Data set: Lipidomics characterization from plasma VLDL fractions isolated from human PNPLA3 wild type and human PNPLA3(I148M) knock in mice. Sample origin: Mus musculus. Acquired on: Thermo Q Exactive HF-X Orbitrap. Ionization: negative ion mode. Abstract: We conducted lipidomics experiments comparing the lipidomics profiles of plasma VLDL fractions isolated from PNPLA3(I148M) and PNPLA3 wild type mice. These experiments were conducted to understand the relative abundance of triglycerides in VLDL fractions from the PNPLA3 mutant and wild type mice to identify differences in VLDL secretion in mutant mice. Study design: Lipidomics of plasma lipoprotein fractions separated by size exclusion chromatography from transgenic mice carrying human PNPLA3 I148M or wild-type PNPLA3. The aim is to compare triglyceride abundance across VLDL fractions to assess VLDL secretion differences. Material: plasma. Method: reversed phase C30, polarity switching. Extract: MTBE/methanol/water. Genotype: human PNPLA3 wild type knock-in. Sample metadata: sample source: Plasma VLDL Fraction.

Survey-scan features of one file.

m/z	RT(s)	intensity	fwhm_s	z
551.542	1479	1.2e5	45	-
250.964	1479	1.1e5	8	-
253.089	1479	1.0e5	7	-
314.109	1479	9.8e4	27	-
743.596	1480	1.7e5	48	-
702.588	1480	1.2e5	25	-
454.436	1480	1.0e5	8	-
508.894	1480	6.9e4	14	-
264.934	1480	1.4e5	16	-
482.467	1481	9.8e4	29	-
227.115	1481	6.8e4	7	-
565.557	1482	1.1e5	42	-
219.098	1482	6.5e4	8	-
265.148	1483	9.8e4	9	-
243.103	1483	8.5e4	8	-
334.997	1483	7.7e4	7	-
835.812	1484	1.4e5	22	-
249.023	1484	1.1e5	27	-
1029.872	1484	7.5e4	6	-
331.113	1485	1.1e5	19	-
427.156	1485	1.1e5	24	-
315.142	1486	9.9e4	18	-
525.471	1486	8.9e4	5	-
383.118	1486	8.3e4	6	-
653.609	1486	8.3e4	5	-
208.049	1486	7.5e4	10	-
221.154	1487	9.5e4	49	-
208.073	1487	7.5e4	8	-
236.930	1487	1.4e5	59	-
262.989	1487	1.2e5	18	-
542.855	1487	8.8e4	6	-
510.882	1488	1.2e5	27	-
249.219	1489	9.8e4	14	-
521.915	1489	7.9e4	14	-
466.945	1489	7.5e4	7	-
570.890	1490	1.0e5	7	-
736.586	1490	9.4e4	4	-
257.940	1491	1.8e5	19	-
311.169	1491	1.6e5	59	-
536.864	1491	1.6e5	42	-
248.830	1491	1.1e5	10	-
257.126	1491	8.5e4	11	-
584.907	1492	9.3e4	7	-
231.048	1492	7.9e4	7	-
484.447	1492	7.8e4	8	-
585.536	1492	6.7e4	12	-
250.981	1493	1.1e5	10	-
276.104	1493	1.0e5	14	-
780.752	1493	9.0e4	14	-
496.482	1493	7.5e4	7	-
304.127	1494	1.2e5	17	-
514.922	1494	1.2e5	63	-
440.420	1494	9.5e4	16	-
579.572	1494	9.1e4	8	-
756.946	1494	1.1e5	26	-
317.966	1494	9.7e4	10	-
727.600	1494	9.5e4	10	-
919.907	1494	8.7e4	10	-
219.098	1494	8.1e4	10	-
301.526	1495	7.5e4	18	-
384.083	1495	6.3e4	6	-
852.965	1496	1.2e5	45	-
539.505	1496	1.1e5	46	-
202.918	1496	9.9e4	6	-
230.041	1496	9.8e4	59	-
442.895	1497	1.4e5	28	-
236.106	1497	1.3e5	9	-
793.630	1498	1.1e5	30	-
620.865	1498	1.0e5	14	-
426.951	1498	1.0e5	10	-
333.939	1498	8.0e4	5	-
507.208	1499	1.8e5	58	-
713.621	1499	1.5e5	64	-
807.781	1499	1.3e5	17	-
458.895	1499	1.2e5	30	-
313.047	1499	1.0e5	23	-
702.589	1499	8.1e4	9	-
241.095	1500	1.2e5	80	-
250.160	1500	1.1e5	14	-
249.118	1500	1.1e5	44	-
427.156	1500	9.4e4	5	-
454.435	1500	7.9e4	10	-
572.888	1500	7.8e4	8	-
510.498	1500	6.8e4	7	-
762.602	1501	1.3e5	31	1
300.131	1501	9.7e4	8	-
246.121	1501	7.3e4	8	-
557.503	1501	7.3e4	9	-
357.117	1501	1.3e5	15	-
482.467	1502	9.4e4	18	-
231.048	1502	8.3e4	21	-
510.882	1502	8.1e4	11	-
500.907	1503	1.5e5	31	-
467.948	1503	7.9e4	10	-
426.951	1504	1.1e5	12	-
294.179	1505	1.2e5	45	-
213.099	1505	1.2e5	36	-
362.941	1505	8.2e4	15	-
521.915	1506	8.3e4	12	-
267.010	1507	8.1e4	16	-
344.091	1507	7.3e4	16	-
229.108	1507	7.0e4	11	-
237.088	1507	6.9e4	5	-
399.960	1508	1.0e5	18	-
303.132	1508	6.9e4	11	-
383.119	1508	6.4e4	11	-
248.830	1508	1.0e5	31	-
544.967	1508	7.8e4	10	-
212.988	1508	6.6e4	10	-
262.075	1509	1.6e5	12	-
300.976	1509	9.0e4	8	-
325.034	1509	8.5e4	16	-
315.103	1509	8.2e4	17	-
384.084	1509	6.6e4	11	-
556.872	1510	1.1e5	14	-
472.936	1510	1.0e5	22	-
244.107	1510	9.6e4	38	-
570.890	1510	9.5e4	6	-
494.971	1510	9.5e4	7	-
653.608	1510	9.1e4	19	-
840.947	1510	9.0e4	11	-
622.862	1510	8.9e4	14	-
253.089	1510	8.7e4	9	-
400.109	1510	8.1e4	8	-
780.751	1510	8.0e4	10	-
454.436	1511	1.2e5	9	-
486.423	1511	1.1e5	22	-
557.502	1511	9.2e4	9	-
355.124	1511	7.6e4	10	-
593.588	1511	6.4e4	9	-
710.650	1512	1.2e5	31	-
247.094	1512	9.9e4	42	-
276.104	1512	9.8e4	12	-
426.985	1512	9.8e4	11	-
485.162	1512	9.3e4	11	-
719.587	1512	9.1e4	11	-
243.117	1512	8.7e4	14	-
456.898	1512	8.4e4	12	-
919.907	1512	8.2e4	5	-
838.949	1513	1.5e5	85	-
625.577	1513	1.2e5	31	-
542.487	1513	1.2e5	22	-
891.875	1513	1.0e5	28	-
317.082	1513	1.0e5	14	-
262.989	1513	9.7e4	9	-
522.911	1513	7.5e4	8	-
224.927	1514	1.6e5	12	-
248.827	1514	8.8e4	13	-
529.472	1514	8.1e4	13	-
313.047	1514	8.0e4	4	-
227.115	1515	7.9e4	13	-
298.116	1515	7.4e4	11	-
807.781	1515	1.2e5	7	-
572.888	1515	1.1e5	11	-
606.849	1515	1.1e5	12	-
567.537	1515	8.1e4	6	-
584.905	1515	7.6e4	8	-
492.856	1515	6.9e4	4	-
314.109	1517	1.6e5	11	-
246.121	1518	9.0e4	7	-
279.121	1518	7.6e4	5	-
313.114	1519	1.2e5	4	-
257.126	1519	1.2e5	23	-
304.127	1519	1.2e5	10	-
229.131	1519	1.0e5	13	-
245.126	1519	8.6e4	6	-
356.119	1520	1.7e5	8	-
278.111	1520	1.6e5	15	-
724.874	1520	1.6e5	6	-
266.910	1520	1.4e5	12	-
287.148	1520	9.9e4	8	-
219.109	1520	9.7e4	10	-
355.137	1520	7.5e4	5	-
216.112	1520	7.2e4	6	-
303.132	1520	5.8e4	8	-
439.889	1521	1.8e5	7	-
311.098	1521	1.6e5	6	-
435.894	1521	1.6e5	9	-
498.785	1521	1.6e5	7	-
333.153	1521	1.5e5	8	-
539.788	1521	1.4e5	9	-
311.148	1521	1.3e5	5	-
381.151	1521	1.2e5	13	-
416.190	1521	1.1e5	5	-
202.918	1521	1.1e5	32	-
792.861	1521	9.9e4	6	-
401.141	1521	9.8e4	12	-
413.141	1521	9.4e4	8	-
285.967	1521	9.3e4	5	-
275.137	1521	9.1e4	7	-
385.940	1521	8.4e4	6	-
402.885	1521	8.4e4	6	-
300.132	1521	8.4e4	6	-
361.149	1521	7.4e4	5	-
391.872	1521	5.6e4	4	-
384.114	1521	5.6e4	6	-
347.169	1522	1.8e5	8	-
344.119	1522	1.8e5	8	-
315.142	1522	1.7e5	7	-
353.955	1522	1.7e5	10	-
258.121	1522	1.7e5	7	-
411.162	1522	1.6e5	9	-
441.172	1522	1.4e5	12	-
566.904	1522	1.4e5	4	-
373.185	1522	1.2e5	9	-
301.163	1522	1.2e5	7	-
507.877	1522	1.1e5	10	-
379.151	1522	1.1e5	9	-
385.147	1522	1.1e5	7	-
355.174	1522	1.1e5	6	-
318.142	1522	1.1e5	6	-
345.154	1522	1.0e5	7	-
276.131	1522	9.7e4	8	-
401.179	1522	9.7e4	6	-
257.919	1522	9.4e4	6	-
370.185	1522	9.0e4	5	-
213.099	1522	8.7e4	7	-
467.948	1522	7.0e4	8	-
634.891	1522	6.3e4	6	-
370.135	1522	5.2e4	8	-
369.153	1522	1.9e5	5	-
332.922	1522	1.8e5	6	-
259.105	1522	1.6e5	8	-
385.185	1522	1.6e5	5	-
429.172	1522	1.5e5	8	-
295.016	1522	1.4e5	6	-
439.206	1522	1.4e5	6	-
363.004	1522	1.3e5	5	-
498.916	1522	1.3e5	5	-
427.206	1522	1.2e5	6	-
453.172	1522	1.1e5	4	-
288.132	1522	1.1e5	6	-
321.132	1522	1.1e5	9	-
582.881	1522	1.1e5	8	-
468.897	1522	1.1e5	6	-
412.853	1522	1.0e5	7	-
261.914	1522	9.9e4	8	-
441.222	1522	9.8e4	4	-
536.885	1522	9.6e4	7	-
425.141	1522	9.6e4	9	-
255.110	1522	9.5e4	11	-
327.179	1522	9.0e4	5	-
315.179	1522	8.8e4	8	-
472.915	1522	8.3e4	12	-
361.185	1522	8.2e4	11	-
345.104	1522	7.8e4	4	-
270.121	1522	7.5e4	8	-
398.179	1522	7.1e4	4	-
250.965	1522	6.7e4	4	-
330.900	1522	6.5e4	4	-
454.168	1522	5.9e4	6	-
400.910	1523	1.8e5	7	-
328.904	1523	1.7e5	7	-
341.158	1523	1.7e5	8	-
386.180	1523	1.6e5	7	-
457.217	1523	1.6e5	5	-
514.893	1523	1.4e5	10	-
443.202	1523	1.4e5	6	-
439.156	1523	1.4e5	7	-
325.163	1523	1.3e5	6	-
383.169	1523	1.2e5	6	-
339.179	1523	1.2e5	4	-
396.892	1523	1.1e5	10	-
441.136	1523	1.1e5	11	-
400.195	1523	1.1e5	4	-
373.148	1523	1.0e5	6	-
453.222	1523	9.1e4	5	-
301.152	1523	8.7e4	4	-
425.192	1523	8.3e4	5	-
384.164	1523	8.1e4	4	-
227.900	1523	8.0e4	5	-
473.212	1523	7.9e4	4	-
484.178	1523	7.9e4	4	-
297.169	1523	7.5e4	4	-
469.167	1523	6.7e4	7	-
276.974	1524	1.6e5	5	-
387.164	1524	1.6e5	7	-
475.809	1524	1.4e5	7	1
229.916	1524	1.4e5	14	-
200.919	1524	1.3e5	11	-
487.228	1524	1.0e5	5	-
455.202	1524	9.7e4	5	-
262.912	1524	8.8e4	7	-
368.169	1524	8.7e4	7	-
336.942	1524	8.3e4	8	-
236.114	1524	8.0e4	4	-
356.925	1524	7.4e4	5	-
424.911	1524	4.8e4	6	-
272.960	1525	1.5e5	9	-
273.085	1525	1.1e5	9	-
327.093	1525	6.8e4	11	-
485.162	1525	6.3e4	6	-
287.069	1525	6.0e4	5	-
245.089	1526	1.0e5	10	-
209.927	1526	8.8e4	9	-
235.085	1526	6.7e4	10	-
365.885	1526	6.6e4	4	-
262.990	1526	6.5e4	4	-
250.981	1527	1.9e5	16	-
247.983	1527	1.9e5	5	-
502.781	1527	1.4e5	5	-
237.931	1527	1.4e5	13	-
303.887	1527	1.2e5	8	-
229.937	1527	1.1e5	24	-
216.879	1527	1.0e5	14	-
218.878	1527	9.8e4	4	-
249.023	1528	1.1e5	17	-
301.889	1528	1.1e5	11	-
248.949	1529	1.4e5	10	-
248.937	1529	9.9e4	15	-
219.878	1531	9.8e4	17	-
288.140	1531	8.7e4	19	-
243.060	1531	4.6e4	23	-
446.906	1534	4.5e4	10	-
222.878	1535	1.4e5	17	-
224.880	1535	6.0e4	8	-
322.887	1535	5.5e4	47	-
357.116	1535	4.9e4	8	-
390.871	1538	1.8e5	6	-
285.909	1538	1.5e5	4	-
365.884	1538	9.4e4	7	-
210.884	1538	8.0e4	4	-
239.903	1538	6.9e4	17	-
205.839	1538	6.0e4	7	-
221.879	1538	5.3e4	11	-
414.125	1538	3.8e4	7	-
301.164	1539	4.6e4	17	-
281.084	1540	1.1e5	32	-
383.080	1540	5.1e4	9	-
203.060	1542	1.2e5	29	-
249.009	1542	8.4e4	15	-
249.042	1543	1.9e5	9	-
325.956	1543	4.3e4	16	-
372.902	1544	1.8e5	28	-
429.172	1544	4.5e4	14	-
233.126	1545	1.1e5	28	-
745.611	1545	5.2e4	13	-
209.927	1546	1.4e5	4	-
365.884	1546	1.2e5	5	-
247.984	1546	1.2e5	4	-
275.880	1546	6.0e4	9	-
205.839	1546	5.2e4	6	-
248.949	1548	9.6e4	14	-
217.112	1548	4.5e4	10	-
226.918	1550	4.9e4	28	-
544.848	1552	5.7e4	20	-
576.864	1552	4.7e4	12	-
638.835	1552	4.1e4	26	-
440.889	1553	1.3e5	25	-
434.872	1553	9.4e4	18	-
570.847	1553	7.2e4	23	-
476.861	1553	5.1e4	6	-
502.860	1554	1.0e5	16	-
508.876	1554	6.5e4	29	-
482.877	1554	4.2e4	23	-
215.129	1556	4.3e4	16	-
205.839	1557	1.7e5	7	-
225.897	1557	1.6e5	5	-
217.865	1557	1.2e5	5	-
455.865	1558	4.0e4	11	-
248.940	1559	1.0e5	23	-
257.919	1559	6.1e4	25	-
249.214	1559	4.0e4	5	-
248.730	1560	4.7e4	24	-
319.890	1561	8.4e4	19	-
387.877	1562	4.6e4	10	-
349.874	1562	4.6e4	9	-
325.907	1563	3.8e4	12	-
248.997	1564	8.2e4	31	-
745.611	1565	4.3e4	23	-
347.876	1566	3.8e4	11	-
249.042	1567	1.8e5	6	-
396.892	1567	4.1e4	55	-
224.928	1568	6.7e4	16	-
294.180	1569	3.9e4	6	-
346.860	1570	3.9e4	18	-
297.985	1574	3.8e4	27	-
224.924	1575	6.7e4	6	-
231.048	1575	4.3e4	25	-
248.945	1576	8.8e4	16	-
346.885	1576	3.9e4	28	-
243.060	1579	3.8e4	48	-
248.730	1580	4.4e4	24	-
273.034	1583	1.4e5	5	-
303.914	1583	1.1e5	7	-
248.850	1583	9.8e4	9	-
326.866	1583	5.7e4	24	-
335.891	1584	4.3e4	15	-
249.004	1586	9.3e4	21	-
348.883	1587	3.8e4	12	-
237.931	1588	5.1e4	34	-
259.936	1588	4.4e4	8	-
248.904	1594	1.9e5	7	-
390.871	1594	1.6e5	4	-
299.919	1594	9.5e4	6	-
250.847	1594	7.8e4	8	-
273.034	1594	7.4e4	5	-
209.926	1594	7.3e4	9	-
258.878	1594	6.2e4	55	-
229.937	1594	4.7e4	42	-
